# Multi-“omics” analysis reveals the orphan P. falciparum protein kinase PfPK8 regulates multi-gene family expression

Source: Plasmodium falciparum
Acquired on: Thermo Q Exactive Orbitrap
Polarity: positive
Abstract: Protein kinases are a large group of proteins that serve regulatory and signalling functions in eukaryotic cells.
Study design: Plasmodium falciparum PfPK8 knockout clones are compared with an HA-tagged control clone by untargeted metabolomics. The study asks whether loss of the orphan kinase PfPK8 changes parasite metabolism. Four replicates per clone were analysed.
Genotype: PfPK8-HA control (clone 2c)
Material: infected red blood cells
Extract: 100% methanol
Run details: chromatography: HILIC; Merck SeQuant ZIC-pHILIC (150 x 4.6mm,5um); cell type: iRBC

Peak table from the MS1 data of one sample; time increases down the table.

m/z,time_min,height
183.086,13.91,6.6e5
1006.660,13.91,4.8e5
1015.150,13.91,2.3e5
148.065,13.91,2.3e5
100.112,13.91,2.2e5
285.241,13.91,1.5e5
366.151,13.91,1.5e5
414.291,13.91,1.5e5
134.045,13.93,8.7e5
235.634,13.93,2.0e5
265.180,13.93,1.9e5
451.328,13.93,1.3e5
332.519,13.95,9.1e5
995.671,13.95,8.7e5
675.106,13.95,6.8e5
340.215,13.95,5.9e5
570.171,13.95,5.5e5
664.209,13.95,5.3e5
148.048,13.95,4.1e5
235.689,13.95,3.8e5
412.138,13.95,3.7e5
966.177,13.95,3.5e5
245.077,13.95,3.4e5
200.201,13.95,3.3e5
212.074,13.95,2.8e5
525.060,13.95,2.5e5
184.055,13.95,2.3e5
215.618,13.95,1.8e5
1160.197,13.95,1.6e5
342.141,13.96,6.7e5
198.149,13.96,2.8e5
663.964,13.96,2.4e5
1149.214,13.98,7.9e5
267.098,13.98,7.2e5
828.647,13.98,3.8e5
485.198,13.98,1.9e5
166.028,14.01,1.8e5
711.311,14.03,2.8e5
299.712,14.04,3.0e5
233.059,14.06,1.1e6
136.062,14.06,7.2e5
497.199,14.06,5.7e5
107.911,14.06,2.0e5
136.057,14.06,1.8e5
308.032,14.07,9.1e5
664.235,14.07,6.8e5
97.029,14.07,4.9e5
245.629,14.07,4.1e5
355.658,14.07,3.6e5
230.079,14.07,3.5e5
187.126,14.07,2.3e5
97.025,14.07,2.2e5
242.630,14.07,2.1e5
291.064,14.09,8.2e5
1124.741,14.09,5.7e5
971.699,14.09,3.9e5
425.167,14.09,2.3e5
412.305,14.09,2.1e5
142.032,14.09,1.8e5
162.021,14.10,4.7e5
710.310,14.10,4.6e5
922.258,14.10,4.5e5
245.059,14.10,3.2e5
542.025,14.10,1.4e5
520.176,14.12,4.1e5
200.201,14.12,3.9e5
247.140,14.12,3.6e5
329.243,14.12,2.0e5
946.730,14.12,1.3e5
682.520,14.12,1.1e5
338.182,14.13,1.1e6
231.140,14.13,9.4e5
519.179,14.13,6.9e5
213.090,14.13,5.1e5
290.081,14.13,4.5e5
349.265,14.13,3.8e5
456.209,14.13,2.8e5
246.132,14.13,2.4e5
419.316,14.13,2.2e5
373.254,14.13,1.4e5
302.565,14.13,1.2e5
491.157,14.16,3.9e5
505.261,14.16,3.8e5
304.114,14.16,3.6e5
220.100,14.16,2.8e5
982.190,14.16,1.9e5
174.087,14.16,1.9e5
1029.236,14.16,1.8e5
875.701,14.18,3.2e5
923.261,14.18,3.0e5
993.179,14.18,2.8e5
339.185,14.18,2.6e5
245.205,14.18,2.5e5
1136.225,14.18,2.0e5
270.316,14.18,1.8e5
1054.213,14.18,1.8e5
814.686,14.18,1.8e5
653.128,14.18,1.5e5
239.139,14.20,9.7e5
637.156,14.20,6.2e5
385.117,14.20,5.0e5
439.193,14.20,3.5e5
276.119,14.20,3.2e5
722.158,14.21,1.9e5
199.101,14.21,1.8e5
133.086,14.21,1.6e5
365.112,14.21,1.4e5
348.045,14.21,1.3e5
780.203,14.23,9.5e5
733.149,14.23,2.7e5
300.084,14.23,1.4e5
226.144,14.23,1.4e5
639.154,14.23,1.1e5
184.095,14.24,2.3e5
266.142,14.24,1.8e5
264.099,14.24,1.3e5
346.047,14.26,8.2e5
470.144,14.26,3.2e5
637.651,14.26,2.2e5
340.805,14.26,1.8e5
235.173,14.26,1.8e5
307.213,14.26,1.2e5
332.069,14.26,1.2e5
430.193,14.28,3.8e5
518.293,14.28,3.6e5
802.183,14.28,3.1e5
203.053,14.28,2.7e5
485.333,14.28,2.0e5
86.096,14.28,1.2e5
148.071,14.30,7.0e5
331.076,14.30,3.5e5
132.052,14.30,2.9e5
233.113,14.30,1.5e5
791.193,14.30,1.4e5
351.251,14.30,1.4e5
475.324,14.30,1.3e5
114.091,14.30,1.3e5
120.056,14.31,2.4e5
511.075,14.31,2.3e5
340.717,14.31,2.0e5
454.849,14.31,1.3e5
123.040,14.31,1.2e5
355.223,14.31,1.2e5
244.175,14.31,1.2e5
252.108,14.33,4.8e5
356.756,14.33,1.8e5
195.122,14.33,1.7e5
343.153,14.33,1.5e5
484.109,14.33,1.3e5
352.055,14.33,1.2e5
389.254,14.33,1.2e5
762.597,14.33,1.2e5
274.103,14.33,1.2e5
123.080,14.33,1.2e5
420.057,14.33,1.1e5
180.087,14.34,4.3e5
235.689,14.34,4.1e5
114.055,14.34,3.3e5
526.372,14.34,2.9e5
167.034,14.34,2.6e5
86.060,14.34,1.7e5
86.096,14.34,1.6e5
133.063,14.34,1.5e5
177.623,14.34,1.5e5
162.076,14.34,1.5e5
130.086,14.34,1.4e5
477.113,14.34,1.3e5
119.090,14.34,1.3e5
219.134,14.36,3.1e5
100.112,14.36,2.5e5
296.066,14.36,1.5e5
334.186,14.36,1.5e5
378.211,14.36,1.3e5
280.092,14.37,5.7e5
103.058,14.37,1.7e5
204.123,14.37,1.4e5
258.081,14.39,6.2e5
526.875,14.39,2.0e5
359.192,14.39,1.9e5
98.984,14.39,1.2e5
550.083,14.39,1.1e5
317.097,14.41,4.4e5
352.135,14.41,3.2e5
279.119,14.41,2.8e5
125.000,14.41,2.6e5
187.126,14.41,1.8e5
258.139,14.42,8.1e5
130.061,14.42,3.1e5
462.348,14.42,1.5e5
227.064,14.44,2.9e5
317.082,14.44,2.8e5
339.078,14.44,2.0e5
198.089,14.46,6.1e5
186.016,14.46,5.5e5
432.220,14.46,5.3e5
299.712,14.46,3.4e5
131.034,14.46,3.0e5
412.304,14.46,2.3e5
248.149,14.46,2.0e5
340.191,14.46,2.0e5
